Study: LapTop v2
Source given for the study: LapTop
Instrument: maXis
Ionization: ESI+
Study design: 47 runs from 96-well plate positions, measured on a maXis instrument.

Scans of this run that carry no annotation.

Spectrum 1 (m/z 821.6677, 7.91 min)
819.5718,100; 818.5333,55
465.3463,32; 323.1596,30
704.4926,30; 819.7492,29
477.3546,28; 590.4167,27
421.3129,27; 808.8428,27

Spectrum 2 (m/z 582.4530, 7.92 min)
579.4232,100; 261.1436,35
343.2291,34; 443.3017,31
511.3726,31; 580.4374,30
579.7012,28; 240.9053,27
328.2501,26; 562.0425,26

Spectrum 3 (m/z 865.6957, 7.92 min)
863.5781,100; 862.6047,65
612.4651,54; 158.9650,51
534.3862,45; 863.5184,40
226.9572,38; 854.7834,38
564.7262,36; 833.2237,36

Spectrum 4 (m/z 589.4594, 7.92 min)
333.1676,100; 587.4062,69
331.1434,39; 585.9268,34
586.4377,33; 334.1741,32
270.2471,31; 473.3440,31
433.3270,30; 51.9657,27

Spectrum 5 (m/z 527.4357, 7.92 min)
469.3893,100; 259.1431,99
524.3785,73; 443.3366,63
112.0514,61; 369.6808,61
251.1163,59; 277.1174,58
223.0928,57; 189.1588,56

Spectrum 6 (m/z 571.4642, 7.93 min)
315.1665,100; 569.3945,99
569.3193,72; 513.4051,60
429.2821,59; 447.2937,52
317.1700,50; 115.1308,48
489.9162,48; 113.9772,45

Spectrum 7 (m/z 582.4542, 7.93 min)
579.4186,100; 327.1988,67
443.3082,60

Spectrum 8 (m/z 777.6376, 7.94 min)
775.5276,100; 774.5354,63
519.2900,51; 773.5054,45
761.4626,31; 235.0919,29
421.9048,27; 773.5239,26
533.3338,25; 645.1776,25

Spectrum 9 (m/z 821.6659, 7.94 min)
819.5691,100; 776.5157,72
319.1861,61; 818.5776,61
817.5528,57; 819.0943,51
778.1805,44; 818.1213,44
683.5746,42; 734.4836,42

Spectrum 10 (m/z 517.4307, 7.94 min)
261.1468,100; 262.1486,23
515.3693,15; 163.1086,10
161.1318,10; 119.0787,9
482.9864,8; 515.4360,8
251.1352,8; 111.0411,7

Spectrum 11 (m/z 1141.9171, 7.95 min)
1139.8088,100; 226.9546,96
589.4072,90; 741.5876,82
1139.7914,80; 446.3058,75
682.3949,68; 327.2852,67
355.0734,67; 1118.3536,67

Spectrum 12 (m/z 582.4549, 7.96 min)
579.4193,100

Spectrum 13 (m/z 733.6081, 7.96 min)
731.5034,100; 730.5284,79
233.0789,69; 211.0891,68
461.3607,49; 226.9532,49
655.0692,49; 577.4111,47
313.1517,45; 623.4470,44

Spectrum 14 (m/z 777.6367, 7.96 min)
775.5258,100; 774.5131,60
774.8481,46; 520.2854,34
773.5287,32; 210.1259,31
519.2946,29; 733.5241,29
139.0462,29; 311.2017,27

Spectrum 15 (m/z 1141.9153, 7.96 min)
226.9566,100; 1139.7902,95
362.9220,85; 684.2501,61
218.9302,60; 588.8708,59
768.3923,57; 501.2660,56
417.2691,55; 575.4464,53

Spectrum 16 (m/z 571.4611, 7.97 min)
317.1716,100; 173.1541,98
315.1595,49; 371.2387,45
185.1336,44; 568.4231,40
231.1920,39; 313.1380,38
115.1115,31; 315.2313,30

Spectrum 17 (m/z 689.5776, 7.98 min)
687.4664,100; 361.2325,55
323.1502,37; 408.2278,37
533.3857,37; 433.2199,36
433.2590,31; 347.1837,31
419.2409,29; 431.2069,29

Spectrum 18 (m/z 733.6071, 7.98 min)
731.5159,100; 731.1565,45
477.3611,44; 731.4183,43
333.1908,42; 663.4685,41
337.0974,38; 591.3878,36
729.5335,36; 731.0289,36

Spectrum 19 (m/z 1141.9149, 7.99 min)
1139.8053,100; 226.9495,64
1139.7334,64; 1139.2983,58
633.4257,55; 517.4039,51
211.1390,41; 389.2330,40
444.3397,39; 359.2598,38

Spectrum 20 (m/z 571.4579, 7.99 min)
173.1539,100; 115.1109,77
569.4213,76; 371.2451,63
315.1511,53; 317.1718,47
568.4273,43; 311.2193,41
227.1234,40; 214.1576,38

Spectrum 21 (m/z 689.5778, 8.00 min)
687.4611,100; 687.5112,70
361.2340,46; 420.2365,44
267.1240,40; 335.1831,40
443.3031,37; 686.5034,37
619.4017,33; 672.4506,33

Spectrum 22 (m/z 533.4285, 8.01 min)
531.3703,100; 226.9620,70
289.1393,63; 265.9737,57
530.3907,56; 132.9869,55
523.7205,55; 376.8926,54
528.1943,54; 148.1070,52

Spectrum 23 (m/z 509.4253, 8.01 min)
223.1285,100; 443.3091,67
507.3698,42; 507.4003,26
349.2748,20; 224.1269,20
102.0668,20; 70.9228,19
142.0286,19; 204.9755,19

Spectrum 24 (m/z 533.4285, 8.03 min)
531.4006,100; 249.1122,42
335.2222,27; 165.0510,25
275.1249,23; 275.1579,23
458.3166,23; 228.0866,22
289.1694,22; 357.9911,22

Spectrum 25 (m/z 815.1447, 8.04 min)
813.5624,100; 811.5692,49
811.6112,35; 812.5875,33
813.1861,30; 811.5138,28
499.3807,26; 812.5020,25
812.8436,25; 796.1822,25

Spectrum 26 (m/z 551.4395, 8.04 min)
239.1264,100; 549.4089,79
533.1044,29; 295.1538,29
313.2671,26; 488.0167,26
524.3619,23; 405.3686,21
240.1270,20; 187.1050,20

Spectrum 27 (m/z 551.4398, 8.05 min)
239.1250,100; 313.2737,50
549.4351,23; 295.1512,22
548.3943,22; 98.0487,20
313.2027,18; 549.3923,17
125.0948,16; 129.9949,16

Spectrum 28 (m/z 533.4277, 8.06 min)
531.3843,100; 449.2962,91
275.1261,82; 383.2133,75
249.1080,55; 251.1327,51
429.2887,49; 465.3827,45
530.3974,45; 198.0453,41

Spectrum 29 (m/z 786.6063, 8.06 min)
783.5486,100; 365.1355,84
783.8738,75; 784.5508,69
366.1370,63; 784.5141,57
226.9534,54; 367.1461,48
784.0320,40; 784.9647,35

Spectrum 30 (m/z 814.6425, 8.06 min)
226.9498,100; 812.5448,86
813.0154,74; 811.1757,74
811.5723,74; 786.5358,67
265.9666,63; 336.9315,60
812.4958,60; 681.4506,59

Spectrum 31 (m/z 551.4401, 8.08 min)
239.1245,100; 240.1280,39
295.1547,32; 313.2761,22
296.1622,18; 549.4115,16
548.3974,11; 169.0552,10
97.1039,9; 151.0764,9

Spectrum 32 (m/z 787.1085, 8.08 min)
785.5959,100; 785.5320,82
365.1368,80; 784.5503,58
783.5369,51; 784.2453,39
784.1779,35; 749.4930,32
551.3827,27; 785.2240,26

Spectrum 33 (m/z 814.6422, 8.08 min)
811.5778,100; 812.5829,87
801.4787,52; 158.9640,47
796.5154,44; 795.8233,43
336.9280,41; 415.3096,40
268.1668,39; 811.5065,39

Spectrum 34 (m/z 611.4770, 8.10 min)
608.7528,100; 609.0786,94
609.4325,77; 609.7574,17
608.4493,15; 609.6725,15
453.0982,13; 357.2006,12
427.3598,12; 371.2302,12

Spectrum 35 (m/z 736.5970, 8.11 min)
733.4914,100; 733.5653,99
734.4930,64; 233.0746,61
353.2503,61; 353.1905,57
734.5433,57; 366.1343,53
669.4792,52; 482.3097,50

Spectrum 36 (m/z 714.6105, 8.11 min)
262.2556,100; 711.4424,31
561.4179,30; 688.7789,29
711.5002,28; 433.2170,26
516.4757,24; 712.4649,23
443.3011,23; 265.9631,22

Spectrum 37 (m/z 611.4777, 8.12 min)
609.4215,100; 608.7506,92
609.0830,68; 608.4584,34
609.7468,29; 441.2924,21
608.4116,21; 608.1042,20
543.4005,20; 135.1193,19

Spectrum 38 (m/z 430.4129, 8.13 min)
175.1108,100; 411.3589,73
159.1143,56; 105.0682,49
163.1136,48; 109.0996,48
160.0864,46; 147.1159,41
145.1000,39; 119.0853,37

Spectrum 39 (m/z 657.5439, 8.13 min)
401.2312,100; 233.0764,73
655.4681,64; 657.5511,64
304.1973,46; 403.2105,43
555.3791,42; 317.1649,38
373.2176,36; 403.2519,35

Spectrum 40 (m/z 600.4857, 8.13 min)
173.1553,100; 317.1736,80
345.2052,67; 597.4462,64
343.2229,60; 598.4405,46
311.2138,44; 185.1324,41
231.1994,39; 115.1134,35

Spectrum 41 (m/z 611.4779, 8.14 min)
608.4222,100; 609.4244,63
609.0849,48; 608.7455,23

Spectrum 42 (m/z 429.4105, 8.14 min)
411.3619,100; 173.1268,67
175.1115,64; 145.0997,56
133.0967,54; 105.0696,54
201.1633,53; 183.1180,50
147.1177,49; 149.1345,44

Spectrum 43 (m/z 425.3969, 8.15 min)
159.1137,100; 95.0864,73
159.0793,63; 393.3447,63
147.1178,61; 337.3040,61
411.3550,58; 224.0709,48
281.2338,43; 327.3047,40

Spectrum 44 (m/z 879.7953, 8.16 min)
451.3548,100; 452.3571,45
877.5938,17; 377.1970,12
453.3568,11; 645.4703,10
470.3648,10; 876.5939,10
469.3612,10; 683.0338,9

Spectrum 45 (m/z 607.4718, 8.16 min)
495.2923,100; 496.2954,21
383.1699,18; 605.4423,16
447.2974,10; 111.0429,9
281.1745,8; 349.2359,7
485.3395,7; 497.3044,7

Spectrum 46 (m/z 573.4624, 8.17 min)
317.1730,100; 318.1757,18
571.4460,8; 319.1827,7
316.1569,5; 570.4335,4
106.0772,3; 277.8165,3

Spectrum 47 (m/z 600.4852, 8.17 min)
345.2051,100; 173.1537,71
115.1106,59; 226.9545,57
343.2226,54; 597.4388,45
231.1962,43; 369.2647,41
185.1363,30; 317.1717,27

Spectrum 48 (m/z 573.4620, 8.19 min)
317.1722,100; 318.1767,21
315.1606,7; 571.3989,5
571.4575,5; 319.1818,4

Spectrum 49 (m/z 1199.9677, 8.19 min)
1197.8666,100; 299.0591,73
661.4427,71; 809.6069,68
104.9232,66; 493.2629,66
1028.1913,64; 749.7716,62
318.1407,61; 688.3147,61

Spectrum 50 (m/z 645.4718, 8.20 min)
611.4252,100; 611.9250,60
612.4258,26; 643.4644,25
645.4675,19; 642.4575,11
612.9380,9; 642.5306,9
643.9461,7; 469.3210,6

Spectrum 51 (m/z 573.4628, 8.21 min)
317.1729,100; 318.1743,31
319.1876,21; 571.4476,19
571.4033,10; 315.1585,9
145.1091,5; 319.2514,5
343.2243,5; 148.1213,5

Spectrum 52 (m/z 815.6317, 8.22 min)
811.5699,100; 813.5511,100
813.6445,98; 365.1322,89
812.5807,88; 813.9086,84
813.8432,71; 747.5081,67
800.5388,67; 769.3630,60

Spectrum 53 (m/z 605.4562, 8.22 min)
603.4245,100; 602.4355,52
545.3784,42; 265.9666,40
225.0746,27; 348.2256,27
471.3785,25; 401.9284,24
585.4500,23; 226.9491,23

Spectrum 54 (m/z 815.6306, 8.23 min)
813.5524,100; 811.5660,74
679.4404,60; 813.2030,57
265.9653,56; 812.5613,53
813.8560,47; 793.2198,44
811.7302,43; 812.5386,43

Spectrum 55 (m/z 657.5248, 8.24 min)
401.2303,100; 655.4500,78
405.2184,68; 374.2487,51
403.2323,47; 261.1467,46
377.1859,43; 469.3488,42
402.2319,34; 654.4415,34

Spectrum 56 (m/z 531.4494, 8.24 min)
275.1610,100; 461.3742,13
261.1425,12; 158.9667,11
276.1652,10; 465.3565,10
262.0639,10; 226.9559,9
239.1279,9; 420.2934,9

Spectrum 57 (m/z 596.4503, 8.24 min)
317.1712,100; 594.4362,28
593.4337,26; 317.2163,19
593.9321,18; 573.3952,17
344.2179,15; 593.2810,15
571.3855,14; 83.9644,14

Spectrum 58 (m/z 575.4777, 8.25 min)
317.1725,100; 573.4151,30
318.1757,21; 319.1805,6

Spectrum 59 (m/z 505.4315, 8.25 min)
503.3648,100; 333.1793,97
184.8854,76; 442.0482,74
503.0984,74; 267.1846,69
421.2601,69; 213.1900,67
223.1345,67; 311.2127,67

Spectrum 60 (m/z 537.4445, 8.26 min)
535.3990,100; 535.3347,23
414.4069,15; 261.1023,15
534.4420,15; 184.9732,14
97.1001,13; 120.0580,13
158.9591,13; 535.5245,13

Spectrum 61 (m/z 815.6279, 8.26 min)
813.5242,100; 813.5870,91
812.8662,49; 811.5613,48
123.0771,47; 389.1885,45
779.5101,43; 365.1352,42
542.3687,38; 812.5976,38

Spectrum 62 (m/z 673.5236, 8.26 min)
417.2244,100; 671.4968,79
671.4467,66; 670.4731,41
418.2240,40; 317.1682,39
265.9576,30; 361.2327,24
419.2430,24; 640.4513,23

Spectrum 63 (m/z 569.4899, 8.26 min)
317.1725,100; 315.1553,17
567.4293,8; 567.8942,7
317.2369,7; 226.9546,5
318.1709,5; 213.1058,5
125.0950,4; 167.1074,4

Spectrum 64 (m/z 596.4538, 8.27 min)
594.4346,100; 596.4621,69
317.1717,57; 593.4521,39
343.1820,30; 573.4043,27
575.7111,23; 159.1598,21
594.0902,21; 215.1806,20

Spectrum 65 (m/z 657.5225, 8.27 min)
401.2277,100; 575.3686,36
655.4557,30; 655.4759,27
373.1955,22; 399.2146,22
343.1806,22; 359.2226,21
233.0770,21; 402.2348,20

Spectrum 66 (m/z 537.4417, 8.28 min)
535.3926,100; 497.2835,53
534.3989,23; 499.2777,21
226.9502,20; 225.1170,19
149.1298,18; 195.1318,18
370.2238,18; 361.1847,17

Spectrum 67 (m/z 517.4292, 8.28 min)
233.1146,100; 234.1176,15
515.3881,12; 515.3380,10
515.8673,8; 275.1280,7
121.8358,7; 251.1225,7
263.1537,7; 259.1584,6

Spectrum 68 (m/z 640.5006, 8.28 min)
637.4562,100; 638.5686,60
638.4458,58; 265.9656,54
411.3616,53; 575.3672,52
569.3854,49; 573.3888,49
357.2237,48; 577.4542,48

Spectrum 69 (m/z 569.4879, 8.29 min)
317.1739,100; 567.4215,35
315.1537,30; 566.4182,19
313.1991,18; 158.9603,16
226.9478,16; 551.3569,15
553.9514,15; 265.1595,14

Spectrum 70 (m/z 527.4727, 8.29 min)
525.4116,100; 105.0786,41
298.2581,38; 274.1460,37
299.1654,36; 142.9407,34
443.3531,34; 407.1599,33
322.3001,32; 300.2498,31

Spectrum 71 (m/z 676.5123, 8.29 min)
673.4617,100; 674.4633,87
640.9484,41; 674.5184,39
673.9439,23; 537.4028,21
640.4452,19; 419.2359,18
672.5072,18; 417.2254,17

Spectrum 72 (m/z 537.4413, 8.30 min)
535.3978,100; 497.2775,55
369.2445,26; 417.2567,25
129.9874,23; 471.3857,23
209.1239,21; 265.1078,21
535.5489,21; 195.1121,21

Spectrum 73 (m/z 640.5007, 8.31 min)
638.4368,100; 637.4604,84
637.5106,78; 209.0785,61
638.9220,52; 575.3760,46
537.3911,38; 638.7419,37
411.3582,35; 502.3794,34

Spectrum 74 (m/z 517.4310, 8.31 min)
233.1152,100; 235.1318,24
515.4026,11; 458.3754,9
234.1235,9; 515.3486,7
157.1064,6; 467.1618,6
174.0111,6; 366.9325,5

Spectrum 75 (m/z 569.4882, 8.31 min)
313.2026,100; 567.4214,100
567.8964,87; 343.2180,77
317.1647,75; 397.3485,44
135.1162,44; 539.4492,42
199.1296,39; 226.9734,38

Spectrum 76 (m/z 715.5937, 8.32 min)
713.5153,100; 431.2736,62
337.2088,60; 401.2318,60
461.2545,59; 158.9613,56
649.4696,51; 711.5264,50
561.4065,49; 712.4847,47

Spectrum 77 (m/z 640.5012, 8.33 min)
637.4973,100; 638.4798,100
638.4298,68; 638.9204,66
638.5466,60; 610.3831,42
637.9114,42

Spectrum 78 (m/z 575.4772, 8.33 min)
319.1865,100; 573.4135,57
317.1738,42; 572.4272,28
133.1012,26; 320.1956,26
260.1836,23; 551.3612,19
279.1632,17; 240.9609,17

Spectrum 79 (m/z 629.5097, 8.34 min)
627.4752,100; 173.1550,64
345.1994,40; 485.3595,35
626.9345,35; 185.1379,29
457.3128,29; 214.1535,27
348.2304,27; 544.4043,26

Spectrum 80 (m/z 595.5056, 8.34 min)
593.4189,100; 457.3261,56
592.4543,45; 293.2051,43
397.3883,41; 592.4019,40
593.3138,39; 167.1061,37
207.1387,36; 255.2007,35

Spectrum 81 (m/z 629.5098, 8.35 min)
626.4263,100; 627.4719,90
115.1101,71; 173.1566,64
321.1984,50; 347.2067,41
214.1529,40; 487.3259,36
185.1371,36; 331.2073,35

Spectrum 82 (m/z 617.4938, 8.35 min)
333.1678,100; 615.4360,36
615.4551,29; 334.1682,27
615.4150,22; 409.1434,17
614.7465,17; 316.1582,17
615.5474,15; 331.1441,14

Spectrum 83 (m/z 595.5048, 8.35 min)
593.4138,100; 313.2009,29
317.1750,28; 265.9668,24
593.9037,20; 318.2858,20
331.0734,20; 226.9513,19
129.0739,18; 212.0966,18

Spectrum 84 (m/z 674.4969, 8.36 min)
640.4431,100; 640.9452,76
641.4504,35; 672.5056,18
671.5068,17; 641.9487,13
537.3961,12; 331.1458,5
265.9660,5; 640.3646,4

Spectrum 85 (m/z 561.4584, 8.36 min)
305.1744,100; 559.4438,42
559.3906,33; 307.1891,20
97.1020,18; 519.4045,18
306.1697,17; 240.1126,17
206.1498,16; 339.1620,16

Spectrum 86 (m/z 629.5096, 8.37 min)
627.4756,100; 429.2849,33
626.4140,30; 173.1524,25
375.2135,24; 214.1578,23
626.4319,20; 115.1126,20
231.1946,18; 371.2397,17

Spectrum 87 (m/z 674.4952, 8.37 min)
640.4440,100; 640.9462,89
641.4467,51; 671.5032,28
641.9459,18; 672.5030,17
639.4259,8; 417.2150,8
265.9638,7; 642.4564,6

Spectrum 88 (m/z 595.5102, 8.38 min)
593.4355,100; 343.2230,95
313.1983,88; 592.3950,78
592.4661,62; 111.1145,60
323.2186,59; 302.1445,58
265.1437,54; 315.3021,54

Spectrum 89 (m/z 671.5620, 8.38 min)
640.4437,100; 640.9459,70
641.4451,44; 669.4801,20
641.9464,16; 417.2276,16
418.2294,9; 429.2812,7
226.9484,6; 225.1051,6

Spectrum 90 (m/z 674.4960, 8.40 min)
640.4465,100; 640.9473,77
641.4485,51; 671.5054,21
672.5181,15; 641.9486,12
417.2253,10; 418.2244,6
265.9663,6; 642.4499,5

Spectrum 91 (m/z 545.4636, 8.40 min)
261.1468,100; 262.1512,15
65.0413,10; 239.1314,9
158.9618,9; 543.4061,9
274.1829,8; 151.0817,8
162.9400,8; 237.0540,8

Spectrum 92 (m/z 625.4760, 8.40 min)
623.4698,100; 173.1526,61
427.3045,35; 622.4459,30
430.2835,30; 603.4315,30
214.1491,29; 622.9384,29
543.3748,28; 159.0321,27

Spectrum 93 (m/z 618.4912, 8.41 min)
615.4312,100; 616.4277,100
616.9213,80; 333.1615,61
547.3976,57; 249.1480,52
616.5740,50; 616.4740,45
616.0233,37; 334.1668,32

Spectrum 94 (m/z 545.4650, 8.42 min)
261.1470,100; 262.1509,16
145.1023,13; 289.1720,11
543.4361,8; 263.1475,8
163.1137,7; 292.1941,6
89.0916,6; 135.1172,6

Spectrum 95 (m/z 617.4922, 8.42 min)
333.1690,100; 615.4374,45
174.1245,29; 331.1406,28
485.3563,28; 595.0607,26
600.4055,25; 335.1911,24
299.3416,23; 333.1991,22

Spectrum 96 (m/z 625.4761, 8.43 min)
625.4687,100; 623.4865,51
173.1549,41; 317.1735,26
117.0916,25; 559.4376,22
623.4348,20; 489.7498,20
371.2415,19; 622.8383,19

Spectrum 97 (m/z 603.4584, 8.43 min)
601.4535,100; 317.1774,51
600.4287,35; 321.1714,32
226.9466,32; 347.2208,31
352.7996,28; 345.1965,28
601.9254,26; 365.1419,25

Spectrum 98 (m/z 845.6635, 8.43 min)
843.5975,100; 844.1027,43
841.6956,36; 811.0515,32
362.2408,29; 842.6046,28
561.4100,26; 265.9617,25
294.1860,24; 333.9460,24

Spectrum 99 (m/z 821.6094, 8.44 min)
818.5925,100; 818.5463,97
819.5751,95; 495.2906,90
817.5723,88; 709.4120,79
818.2072,65; 818.5748,59
597.2806,56; 710.4193,50

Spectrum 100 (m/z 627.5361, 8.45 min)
625.9191,100; 625.4247,84
625.4721,57; 359.2197,32
602.9048,31; 371.2409,27
347.2297,27; 375.2122,25
158.9615,24; 345.2026,24
